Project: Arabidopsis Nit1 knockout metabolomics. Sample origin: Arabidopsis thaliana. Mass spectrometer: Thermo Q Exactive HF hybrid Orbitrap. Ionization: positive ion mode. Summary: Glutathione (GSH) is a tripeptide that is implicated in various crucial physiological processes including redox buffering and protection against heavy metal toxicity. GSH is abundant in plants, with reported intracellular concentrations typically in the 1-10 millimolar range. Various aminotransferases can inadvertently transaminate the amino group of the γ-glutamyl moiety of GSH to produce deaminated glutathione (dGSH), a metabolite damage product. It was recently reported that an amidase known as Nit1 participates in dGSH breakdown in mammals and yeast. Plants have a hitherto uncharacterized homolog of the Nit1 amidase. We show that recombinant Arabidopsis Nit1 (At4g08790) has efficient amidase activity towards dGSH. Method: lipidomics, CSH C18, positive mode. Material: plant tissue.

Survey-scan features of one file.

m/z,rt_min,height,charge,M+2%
1106.3086,8.86,8.8e5,1,69
872.6827,8.86,8.6e5,1,-
1105.3100,8.86,7.7e5,-,-
264.3282,8.86,3.2e5,-,-
1039.2747,8.86,3.0e5,1,-
214.1448,8.88,2.9e5,-,-
871.6798,8.88,1.4e6,-,-
866.7279,8.89,2.1e6,-,-
163.1331,8.90,1.8e6,-,-
913.6698,8.92,1.6e6,1,25
920.7681,8.92,1.1e6,1,19
962.8190,8.92,1.0e6,1,32
919.7512,8.92,8.4e5,-,-
223.1809,8.92,4.3e5,-,-
599.5047,8.92,3.6e5,1,-
764.6351,8.92,3.2e5,-,-
955.6557,8.92,3.1e5,1,63
223.4318,8.92,2.9e5,-,-
214.0804,8.93,1.9e6,-,-
882.7352,8.93,5.3e5,1,-
279.1527,8.93,9.0e5,-,-
214.1020,8.94,1.3e6,-,-
214.1447,8.94,3.3e5,-,-
213.2287,8.95,2.9e5,-,-
130.1614,8.97,5.0e5,-,-
704.6358,8.97,4.9e5,1,-
279.1455,8.97,4.1e5,-,-
135.0840,8.99,3.0e5,-,-
214.0676,9.00,2.9e5,-,-
579.2938,9.01,3.2e5,-,-
167.0341,9.02,4.6e5,-,-
323.1971,9.02,4.5e5,-,-
918.7560,9.02,2.9e5,-,-
191.0707,9.03,8.4e5,-,-
1016.8460,9.03,8.2e5,1,28
1021.8005,9.03,7.7e5,1,27
746.0026,9.04,1.1e6,2,-
132.1385,9.04,5.3e5,-,-
409.3836,9.04,1.7e6,1,2
773.6039,9.05,3.8e5,-,-
214.1019,9.06,1.5e6,-,-
214.0337,9.07,3.5e5,-,-
214.9525,9.07,3.0e5,-,-
686.6466,9.08,4.9e5,1,-
338.2333,9.08,2.9e5,-,-
1044.8454,9.10,3.6e5,-,-
747.6086,9.12,3.4e5,1,25
789.6901,9.14,1.5e6,1,20
766.7242,9.14,4.1e5,1,-
805.6632,9.14,3.7e5,1,-
749.6970,9.14,8.6e5,1,18
1043.8412,9.14,4.4e5,-,-
761.6438,9.14,3.2e5,1,-
995.3324,9.17,6.7e5,1,51
994.3316,9.18,6.6e5,-,-
279.1776,9.20,3.9e5,-,-
550.5933,9.20,4.2e5,1,-
413.2669,9.22,3.5e6,1,-
317.1154,9.22,6.8e5,-,-
409.3837,9.22,4.0e5,1,-
703.6226,9.23,4.6e5,1,-
146.0637,9.25,3.4e5,-,-
125.4772,9.26,3.2e6,3,-
125.5882,9.26,3.2e6,3,-
125.3660,9.26,2.9e6,3,-
131.1630,9.26,2.2e6,-,-
125.6992,9.26,2.1e6,-,-
125.4802,9.26,1.3e6,3,-
125.5911,9.26,1.3e6,-,-
1156.3301,9.26,1.3e6,1,57
125.3690,9.26,1.1e6,-,-
282.3241,9.26,9.7e5,-,-
282.5738,9.26,9.3e5,2,-
282.0741,9.26,9.1e5,-,-
1155.3284,9.26,9.1e5,-,-
1179.3271,9.26,8.5e5,1,107
1129.4641,9.26,7.4e5,1,-
282.8236,9.26,6.8e5,2,-
1129.4353,9.26,6.2e5,1,-
282.3341,9.26,5.7e5,-,-
1129.1713,9.26,5.4e5,1,-
282.5836,9.26,5.3e5,2,-
282.0840,9.26,5.0e5,-,-
1113.2927,9.26,4.8e5,1,92
282.8336,9.26,3.8e5,-,-
1198.3953,9.27,3.3e5,1,-
371.2411,9.27,3.1e5,-,-
749.6243,9.28,3.7e6,1,-
787.5806,9.28,1.4e6,1,21
191.6592,9.28,1.2e6,-,-
191.6648,9.28,7.8e5,-,-
151.0756,9.28,5.4e5,-,-
829.5651,9.28,4.7e5,1,-
194.1214,9.28,3.4e5,-,-
793.6618,9.28,3.0e5,-,-
191.9099,9.29,6.6e5,-,-
191.9155,9.29,4.3e5,-,-
654.6201,9.29,2.9e5,-,-
198.1771,9.30,3.1e5,-,-
214.0307,9.31,3.3e5,-,-
